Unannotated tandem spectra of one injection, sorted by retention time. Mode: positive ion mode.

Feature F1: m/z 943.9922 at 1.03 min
strong (>30%): 943.989
medium (5-30%): 245.832 489.003 502.964 615.963 690.962 724.731 748.175 832.487 888.583
weak (<5%): 659.978 744.152

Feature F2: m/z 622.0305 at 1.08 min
strong (>30%): 622.024
medium (5-30%): 172.042 287.941 310.882 361.047 368.003 390.900 419.015 436.806 449.857 457.014 458.857 502.263 502.578 506.902 526.896 539.996 584.944

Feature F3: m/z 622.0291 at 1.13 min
strong (>30%): 622.028
medium (5-30%): 257.110 309.942 363.915 386.809 395.229 401.169 405.859 406.880 469.006 477.743 477.985 496.916 540.006
weak (<5%): 455.985 540.989 570.718

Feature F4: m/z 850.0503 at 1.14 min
strong (>30%): 807.994
medium (5-30%): 229.140 302.131 387.336 421.818 440.978 501.982 511.909 571.825 602.857 693.987 710.717 742.685 742.792 747.148 792.847 809.006 814.782

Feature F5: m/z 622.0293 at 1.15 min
strong (>30%): 622.032
medium (5-30%): 249.157 285.992 298.963 310.930 363.051 372.978 382.209 393.978 413.414 423.941 477.159 477.967 479.000 539.997 558.009 571.688 604.024

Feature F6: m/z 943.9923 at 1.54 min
strong (>30%): 943.993
medium (5-30%): 185.042 283.101 441.125 448.972 504.855 545.782 632.858 634.575 650.152 725.852 786.839 790.805 791.219 836.648 860.715 889.908 903.860

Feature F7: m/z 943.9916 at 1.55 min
strong (>30%): 943.994
medium (5-30%): 233.125 459.915 478.745 546.785 555.832 592.857 594.702 619.767 630.819 650.136 673.915 712.980 725.799 747.874 792.908 796.753 827.396

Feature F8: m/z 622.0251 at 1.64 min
strong (>30%): 622.033
medium (5-30%): 262.068 274.924 338.971 361.939 390.474 407.027 415.228 428.855 470.774 478.000 495.995 521.142 540.054 549.189 558.016 574.972 598.663

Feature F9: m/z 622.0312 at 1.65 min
strong (>30%): 622.028
medium (5-30%): 225.014 290.925 338.872 349.906 359.051 368.415 389.910 394.937 411.980 427.993 447.084 477.993 519.997 540.012 541.003 542.122 558.031

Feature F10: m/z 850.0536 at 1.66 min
strong (>30%): 807.998
medium (5-30%): 367.990 538.976 548.632 549.379 581.677 596.978 649.211 663.281 674.672 717.983 721.909 728.596 773.978 805.283 809.010 812.350 813.390

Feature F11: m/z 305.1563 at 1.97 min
strong (>30%): 305.156
medium (5-30%): 189.168 221.073 241.199 249.065 271.010 287.969

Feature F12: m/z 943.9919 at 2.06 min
strong (>30%): 943.990
medium (5-30%): 254.977 471.207 583.084 624.692 627.845 675.753 709.754 756.091 774.925 822.909
weak (<5%): 695.141 863.803 922.519

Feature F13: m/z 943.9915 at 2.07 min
strong (>30%): 943.984
medium (5-30%): 640.849 641.554 657.980 666.633 734.931 743.840 775.146 840.823
weak (<5%): 334.667 682.957 691.601 823.072 862.765 904.632

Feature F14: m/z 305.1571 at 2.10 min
strong (>30%): 305.158
medium (5-30%): 201.162 242.208

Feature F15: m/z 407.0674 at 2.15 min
strong (>30%): 215.029
medium (5-30%): 207.058 215.250 216.025 238.979 268.959 308.952
weak (<5%): 208.071

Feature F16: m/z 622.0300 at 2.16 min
strong (>30%): 622.026
medium (5-30%): 282.868 298.797 322.834 359.042 394.084 394.844 436.982 445.198 445.913 450.846 475.983 540.009 615.060 620.153
weak (<5%): 342.022 415.974 521.193

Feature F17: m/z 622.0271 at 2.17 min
strong (>30%): 622.029
medium (5-30%): 324.893 324.937 353.959 354.907 374.915 400.003 411.009 413.377 416.033 428.866 440.792 475.976 477.995 479.102 506.219 540.012 558.026

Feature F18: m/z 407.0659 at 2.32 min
strong (>30%): 215.028
medium (5-30%): 192.887 214.991 215.135 216.039 217.017 222.127 242.921 257.955 280.968 298.965 307.065 310.992 327.011 351.759 372.794

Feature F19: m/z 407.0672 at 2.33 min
strong (>30%): 215.028
medium (5-30%): 206.145 217.025 240.921 244.924 312.939 338.845 363.099

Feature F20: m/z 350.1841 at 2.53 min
strong (>30%): 181.017 193.035 225.056 233.067 258.938 265.034 277.093 279.092 287.059 350.189
medium (5-30%): 202.952 225.279

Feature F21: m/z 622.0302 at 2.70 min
strong (>30%): 622.030
medium (5-30%): 235.060 339.228 358.145 362.904 390.854 393.974 410.143 434.055 453.946 454.007 471.163 487.061 536.104 540.007 558.013 585.375 594.755

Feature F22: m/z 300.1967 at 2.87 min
strong (>30%): 202.103 216.120
medium (5-30%): 193.126 214.951 227.136 236.087 237.181 250.881 255.206 265.096 267.161 283.192 285.006 298.171

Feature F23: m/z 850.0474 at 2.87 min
strong (>30%): 807.997
medium (5-30%): 271.112 329.017 359.937 400.942 508.793 509.606 541.866 605.039 614.849 615.718 632.212 656.956 679.093 705.853 727.146 762.227 809.009

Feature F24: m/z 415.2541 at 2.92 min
strong (>30%): 216.121 242.143
medium (5-30%): 202.113 211.146 255.063 284.032 312.843 315.053 318.908 339.217 360.925

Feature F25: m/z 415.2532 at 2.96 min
strong (>30%): 202.109 216.120 255.067
medium (5-30%): 191.136 202.085 203.110 216.154 217.120 227.910 228.123 229.126 242.147 282.957 302.957 309.082 330.129 335.186 349.019

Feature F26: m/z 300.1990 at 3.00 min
strong (>30%): 202.104 216.123 239.086
medium (5-30%): 173.135 193.140 202.795 203.107 206.156 215.034 217.129 219.014 230.127 239.141 263.083 264.192 268.977 280.184
weak (<5%): 220.098

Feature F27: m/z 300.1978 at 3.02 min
strong (>30%): 202.109 216.123 239.090
medium (5-30%): 184.173 189.009 198.144 203.112 214.140 217.126 221.063 229.132 241.136 242.141 243.178 273.062 284.197 285.063 298.202

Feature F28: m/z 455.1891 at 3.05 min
strong (>30%): 239.089
medium (5-30%): 187.120 188.069 236.980 240.094 241.098 242.151 251.937 253.047 270.058 288.033 310.059 318.945 323.058 338.997 360.995 389.058 419.202

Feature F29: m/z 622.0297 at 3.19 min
strong (>30%): 622.022
medium (5-30%): 207.032 256.869 267.112 268.133 280.847 301.921 308.198 324.058 334.764 341.083 350.952 377.401 438.835 540.012 541.004 541.379 620.298

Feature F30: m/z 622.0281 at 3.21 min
strong (>30%): 622.031
medium (5-30%): 185.056 211.165 269.944 298.856 346.030 353.412 368.005 429.094 449.400 455.015 457.989 474.200 487.936 514.948 539.997 554.880 559.016

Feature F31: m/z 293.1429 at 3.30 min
strong (>30%): 277.101 293.146
medium (5-30%): 202.110 211.094 218.094 233.078 234.072 237.107 240.953 247.090 249.116 252.945 262.118 270.991 271.126 284.192 286.158 291.201

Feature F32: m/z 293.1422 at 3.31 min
strong (>30%): 189.050 193.082 196.083 204.932 215.139 233.066 236.993 249.116 251.071 259.095 271.128 272.091 277.098 293.143
medium (5-30%): 216.120 270.057 281.088

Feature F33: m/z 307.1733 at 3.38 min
strong (>30%): 216.128 221.194 230.905 289.068
medium (5-30%): 289.200

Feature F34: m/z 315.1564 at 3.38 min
strong (>30%): 233.073 251.083 293.139 315.156
medium (5-30%): 177.127 196.958 227.141 228.037 234.049 249.119 252.960 254.151 256.247 280.891 284.144 295.144 304.112 313.080

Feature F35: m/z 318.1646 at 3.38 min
strong (>30%): 203.008 205.087 226.897 227.063 229.035 229.070 233.067 250.166 252.081 256.259 257.060 261.130 262.010 293.126 293.157

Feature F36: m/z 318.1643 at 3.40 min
strong (>30%): 223.057 225.008 250.160 251.091 256.266 257.981 274.980 305.160 316.162 316.338
medium (5-30%): 315.151

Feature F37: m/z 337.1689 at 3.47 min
strong (>30%): 315.152 337.168
medium (5-30%): 202.109 216.042 230.862 231.050 238.119 240.109 249.117 251.084 270.123 277.099 293.982 299.262 315.659 316.154 320.904 335.205

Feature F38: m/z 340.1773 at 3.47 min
strong (>30%): 217.005 218.038 235.175 255.991 257.269 265.981 277.152 285.056 305.953 322.203 331.173 337.678 338.156 338.350

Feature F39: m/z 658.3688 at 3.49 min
strong (>30%): 658.368
medium (5-30%): 208.099 245.058 270.930 313.111 316.000 318.120 330.979 352.972 372.962 378.082 396.832 406.823 416.916 418.836 460.937 503.107 528.085

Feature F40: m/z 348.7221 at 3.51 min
strong (>30%): 187.010 194.995 207.052 237.108 252.921 255.059 270.953 281.974 283.013 286.066 309.112 346.171

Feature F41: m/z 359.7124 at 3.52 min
strong (>30%): 216.122
medium (5-30%): 177.106 180.106 202.110 217.103 217.124 218.975 221.137 228.122 240.115 271.128 305.155 315.154 321.120 337.167 341.133 347.165 350.237

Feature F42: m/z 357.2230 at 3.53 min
strong (>30%): 216.124
medium (5-30%): 184.103 202.111 206.119 214.963 218.099 228.112 240.113 250.163 262.129 271.129 337.161 341.233
weak (<5%): 189.041 203.112 211.069 252.199 350.211

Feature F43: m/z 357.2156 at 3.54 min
strong (>30%): 216.123
medium (5-30%): 202.103 217.126 228.125 245.151 250.154 262.128 324.215 325.224 337.177 341.242
weak (<5%): 207.052 218.094 231.955 242.151 251.080 311.188 313.085

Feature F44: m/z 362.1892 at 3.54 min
strong (>30%): 195.077 207.049 247.962 249.130 256.894 296.167 300.250 301.035 305.098 319.181 333.221 349.224 359.678 360.194 362.185

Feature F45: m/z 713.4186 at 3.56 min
strong (>30%): 216.124 298.201 499.302
medium (5-30%): 217.125 289.135 431.147 432.938 434.359 437.777 465.162 478.220 484.260 492.976 535.493 537.017 537.069 583.025 638.153

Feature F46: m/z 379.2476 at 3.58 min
strong (>30%): 199.126 205.023 250.070 259.084 262.120 264.979 274.996 303.125 318.173 331.001 331.217 359.178 359.682 365.148
medium (5-30%): 233.064 274.948 341.226 347.166

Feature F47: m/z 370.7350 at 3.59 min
strong (>30%): 177.118 196.132 201.159 214.973 217.214 236.994 243.122 243.219 256.116 259.241 276.932 280.142 292.129 297.974 308.169 341.382 353.693 369.197

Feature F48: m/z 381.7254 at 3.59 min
strong (>30%): 193.090 205.098 215.061 218.101 227.102 233.073 240.109 243.987 262.126 284.135 321.123 337.172 347.139 349.181 359.181 359.672 360.691 375.200

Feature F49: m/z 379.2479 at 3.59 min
strong (>30%): 179.113 218.097 221.136 249.105 271.095 287.878 294.052 295.030 296.850 298.942 303.104 319.952 321.116 325.215 359.189 359.685 364.163 377.174

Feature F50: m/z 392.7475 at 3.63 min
strong (>30%): 177.091 197.092 212.123 217.017 219.064 235.005 240.164 248.000 272.949 277.087 294.913 298.082 305.144 317.969 321.216 359.975 377.205 387.243

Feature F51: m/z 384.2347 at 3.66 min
strong (>30%): 205.131
medium (5-30%): 178.121 183.149 184.155 193.052 224.919 225.017 264.013 295.024 297.162 302.912 339.073 367.218
weak (<5%): 256.962 257.119 298.933 362.944 366.166

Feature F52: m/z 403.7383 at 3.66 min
strong (>30%): 178.119 215.017 233.074 240.113 260.202 262.117 270.903 275.150 277.998 282.982 287.943 306.754 309.181 315.153 348.983 351.002 381.276 381.700

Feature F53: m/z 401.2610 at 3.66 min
strong (>30%): 219.085 233.069 240.109 257.138 271.023 293.141 315.930 328.957 330.997 359.182 381.194 381.698 394.207 399.153
medium (5-30%): 290.918 337.125 346.949 364.927

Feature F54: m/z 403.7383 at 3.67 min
strong (>30%): 196.124 205.057 243.099 263.139 280.983 296.906 302.109 345.162 359.262 381.193 382.199 391.133 401.251
medium (5-30%): 239.136 266.085 284.987 305.149 355.246

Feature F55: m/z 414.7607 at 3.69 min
strong (>30%): 178.125 195.096 224.955 226.866 233.075 245.139 274.137 286.069 293.939 300.949 312.902 322.206 336.887 349.166 376.978 391.195 397.165 413.106

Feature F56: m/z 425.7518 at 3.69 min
strong (>30%): 238.970 249.080 261.133 262.129 284.687 331.172 375.195 403.208
medium (5-30%): 228.960 233.073 239.150 276.114 277.117 287.347 308.983 395.156 403.714 404.717

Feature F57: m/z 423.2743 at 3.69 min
strong (>30%): 202.102 208.995 218.095 233.064 243.115 251.081 257.015 271.122 284.686 292.875 296.984 302.832 303.115 371.229 399.045 400.262 403.204 409.166

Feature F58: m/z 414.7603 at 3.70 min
strong (>30%): 177.111 231.063 233.076 233.109 238.209 240.012 265.130 296.224 312.984 313.047 337.084 353.095 358.994 378.207 385.076 394.196 413.203
medium (5-30%): 214.213

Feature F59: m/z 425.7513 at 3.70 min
strong (>30%): 189.046 221.138 241.113 262.126 284.139 306.666 321.134 331.195 348.197 365.149 374.931 385.762 395.135 403.212 403.709 408.253 409.180 423.324

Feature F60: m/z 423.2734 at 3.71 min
strong (>30%): 195.150 201.109 211.080 221.139 225.135 233.077 240.107 277.094 288.952 301.047 316.210 321.125 327.185 328.661 332.022 365.146 367.257 403.207

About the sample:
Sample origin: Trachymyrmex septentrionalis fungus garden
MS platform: maXis
This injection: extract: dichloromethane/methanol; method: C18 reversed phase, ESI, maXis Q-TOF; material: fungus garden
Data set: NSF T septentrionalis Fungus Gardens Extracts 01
